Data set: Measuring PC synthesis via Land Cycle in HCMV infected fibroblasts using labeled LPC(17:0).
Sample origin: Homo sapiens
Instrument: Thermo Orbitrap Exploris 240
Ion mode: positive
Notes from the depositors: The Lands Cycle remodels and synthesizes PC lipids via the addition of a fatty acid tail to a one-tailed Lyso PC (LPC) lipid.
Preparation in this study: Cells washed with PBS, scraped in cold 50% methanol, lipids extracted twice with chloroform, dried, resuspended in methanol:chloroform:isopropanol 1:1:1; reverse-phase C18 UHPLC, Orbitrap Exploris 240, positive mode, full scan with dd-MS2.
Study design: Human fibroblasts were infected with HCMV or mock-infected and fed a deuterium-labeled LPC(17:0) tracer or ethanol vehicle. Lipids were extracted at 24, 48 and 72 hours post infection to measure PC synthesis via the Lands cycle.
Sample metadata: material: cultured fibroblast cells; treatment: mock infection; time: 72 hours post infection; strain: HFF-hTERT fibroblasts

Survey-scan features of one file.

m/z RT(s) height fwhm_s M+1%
762.5644 376 2.7e5 8 54
821.5332 376 2.5e5 6 48
717.5539 376 2.1e5 6 38
814.5590 376 1.6e5 11 -
721.5855 376 1.5e5 4 33
853.4820 376 1.3e5 6 55
610.5039 376 1.3e5 4 42
385.2738 376 1.2e5 4 -
226.2529 376 9.8e4 4 -
827.5983 376 7.1e4 14 -
359.3158 376 6.1e4 6 -
358.3681 376 5.4e4 16 -
681.5260 376 5.3e4 5 -
549.4877 377 5.2e5 4 34
441.2976 377 5.0e5 19 -
826.5442 377 4.9e5 5 51
722.5333 377 3.5e5 5 -
773.5309 377 2.3e5 6 -
522.4880 377 1.7e5 11 54
819.5148 377 1.3e5 8 -
843.6667 377 1.3e5 4 55
755.5225 377 7.4e4 8 -
605.4559 377 6.8e4 10 -
660.4896 377 6.4e4 24 -
933.4835 377 6.2e4 7 -
687.5436 377 5.8e4 6 -
862.5590 377 5.4e4 9 -
1040.6727 377 5.5e5 4 58
795.5149 377 5.0e5 7 51
1062.6547 377 3.4e5 4 57
817.4981 377 1.9e5 6 54
866.5004 377 1.1e5 8 -
337.2738 377 1.1e5 9 -
562.4808 377 7.4e4 11 -
592.4695 377 7.2e4 8 -
384.2431 377 6.5e4 4 -
722.5671 377 6.1e4 4 -
790.5597 378 5.7e5 8 47
815.5621 378 9.0e4 13 -
566.4181 378 8.6e4 5 -
942.4985 378 7.8e4 4 -
628.5152 378 7.0e4 6 -
660.4921 378 6.4e4 12 -
1181.7513 378 3.9e5 4 65
341.2686 378 3.1e5 14 23
1203.7333 378 2.2e5 4 70
664.5347 378 1.6e5 4 44
774.5357 378 1.3e5 4 25
442.3011 378 1.3e5 17 -
803.5221 378 1.2e5 10 42
845.5243 378 1.1e5 14 -
508.3688 378 1.1e5 13 -
778.5593 378 1.0e5 6 70
522.4427 378 9.1e4 9 -
549.3760 378 7.6e4 3 -
663.5438 378 7.4e4 4 -
636.4962 378 5.6e4 4 -
1225.7154 378 5.4e4 3 -
850.6180 379 7.0e4 8 -
825.5829 379 5.4e4 9 -
783.5148 380 1.3e5 4 47
937.6572 380 9.7e4 4 -
713.4931 380 6.8e4 8 -
879.4970 380 5.8e5 6 44
268.2999 380 1.8e5 13 -
765.5125 380 1.5e5 5 36
776.5224 380 7.7e4 9 -
905.5154 381 1.7e5 5 66
947.4839 381 1.3e5 6 -
1229.7713 381 9.1e4 3 -
1252.7581 381 8.2e4 4 -
759.4969 381 7.2e4 6 -
761.5325 381 6.2e4 5 -
895.4703 381 5.4e4 3 -
701.5399 381 5.4e4 3 -
900.5598 382 2.7e5 6 54
840.5719 382 2.3e5 14 49
608.4650 382 1.8e5 6 41
873.4823 382 1.4e5 6 48
799.6406 382 1.3e5 4 60
781.5412 382 9.3e4 11 -
941.4676 382 7.7e4 6 -
867.5085 382 5.3e4 9 -
881.5148 382 4.4e5 7 58
599.5033 382 2.6e5 7 36
572.4885 382 2.2e5 14 -
903.4967 382 1.6e5 6 59
936.6533 382 1.6e5 7 -
712.4886 382 1.4e5 11 -
524.4674 382 1.4e5 5 -
504.4264 382 1.1e5 8 -
623.5035 382 8.1e4 5 -
396.3320 382 6.8e4 14 -
625.5879 382 6.7e4 3 -
572.5245 382 6.2e4 11 -
701.2537 382 6.0e4 38 -
454.3736 382 5.8e4 11 -
789.5830 382 5.7e4 11 -
859.5267 383 3.3e5 6 36
1072.6580 383 2.5e5 4 59
760.5850 383 1.7e5 11 55
734.5694 383 1.5e5 6 49
1114.6473 383 1.3e5 4 76
1108.6291 383 1.2e5 4 -
830.6271 383 1.2e5 4 38
544.4569 383 1.1e5 6 -
694.5220 383 1.0e5 4 -
517.4463 383 1.0e5 10 -
582.2071 383 7.0e4 3 -
865.5765 383 5.9e4 7 -
507.3655 384 3.2e5 14 -
1090.6676 384 2.8e5 4 49
1041.7051 384 2.3e5 4 64
1068.6870 384 1.2e5 4 -
492.4272 384 8.2e4 20 -
1089.6703 384 8.1e4 3 -
708.4575 384 7.9e4 6 -
720.5532 384 6.8e4 4 -
1071.6598 384 6.2e4 3 -
1176.6189 384 5.4e4 4 -
758.4965 384 5.3e4 5 -
752.5224 384 6.2e5 9 39
766.5597 384 4.6e5 4 31
771.5137 384 4.4e5 5 63
634.4806 384 4.4e5 6 37
749.5313 384 2.8e5 3 49
489.2247 384 2.1e5 49 -
313.2737 384 1.9e5 4 -
686.4757 384 1.5e5 9 59
762.4596 384 1.4e5 6 -
395.3497 384 1.4e5 4 -
1006.6683 384 1.2e5 4 64
550.3525 384 1.1e5 13 -
898.4717 384 8.2e4 4 -
531.4615 384 7.1e4 13 -
503.3562 384 6.1e4 16 -
359.3156 384 5.9e4 6 -
746.5699 384 5.2e4 4 -
756.4790 385 3.7e5 14 -
816.5749 385 2.3e5 8 60
534.4516 385 1.5e5 13 -
636.4599 385 1.5e5 4 -
793.4970 385 1.4e5 5 -
710.4756 385 6.8e4 6 -
707.5426 385 5.5e4 5 -
363.1568 385 5.2e4 26 -
878.6181 385 1.5e5 4 66
674.4756 385 1.4e5 8 -
1042.6880 385 1.1e5 3 -
557.4349 385 9.3e4 6 -
764.5442 385 7.3e4 4 -
455.3134 385 6.0e4 12 -
926.5752 386 4.9e5 6 63
931.5303 386 3.0e5 6 49
768.4766 386 2.7e5 5 37
738.5645 386 1.3e5 6 68
900.6014 386 9.6e4 5 69
953.5129 386 8.8e4 6 -
845.5182 386 8.4e4 4 74
453.3835 386 8.1e4 3 -
621.4704 386 7.6e4 19 -
656.5828 386 6.3e4 6 -
399.1779 387 5.4e5 83 -
649.5194 387 1.1e5 5 -
369.3516 387 9.1e4 6 -
425.3392 387 7.4e4 3 -
279.0933 387 6.3e4 13 -
929.5128 387 4.9e5 5 47
433.3312 387 1.9e5 14 44
604.5413 387 1.9e5 4 -
662.5123 387 1.1e5 8 -
755.6151 387 9.6e4 3 -
997.5008 387 9.3e4 3 -
563.5031 387 8.6e4 6 -
823.5353 387 7.2e4 13 -
488.3003 387 5.3e4 3 -
723.5409 388 6.1e5 7 42
708.5543 388 1.6e5 4 45
923.5001 388 1.4e5 5 43
786.6000 388 1.1e5 6 -
741.5262 388 9.9e4 9 -
906.5162 388 8.8e4 5 -
624.5195 388 6.8e4 3 -
421.3651 388 5.9e4 4 -
736.5483 389 1.2e5 10 -
791.5304 389 7.8e4 4 -
273.0910 389 4.7e5 4 21
819.5122 389 4.7e5 6 -
640.5871 389 1.9e5 4 -
524.4671 389 1.9e5 3 -
876.6682 389 1.8e5 8 66
578.4994 389 1.8e5 5 50
731.5297 389 1.6e5 3 -
986.6694 389 1.3e5 4 52
489.4152 389 1.2e5 9 -
779.4641 389 8.1e4 8 -
469.2196 389 7.3e4 14 -
223.0637 389 6.2e4 6 -
699.5411 390 4.3e5 6 42
437.3601 390 4.0e5 4 30
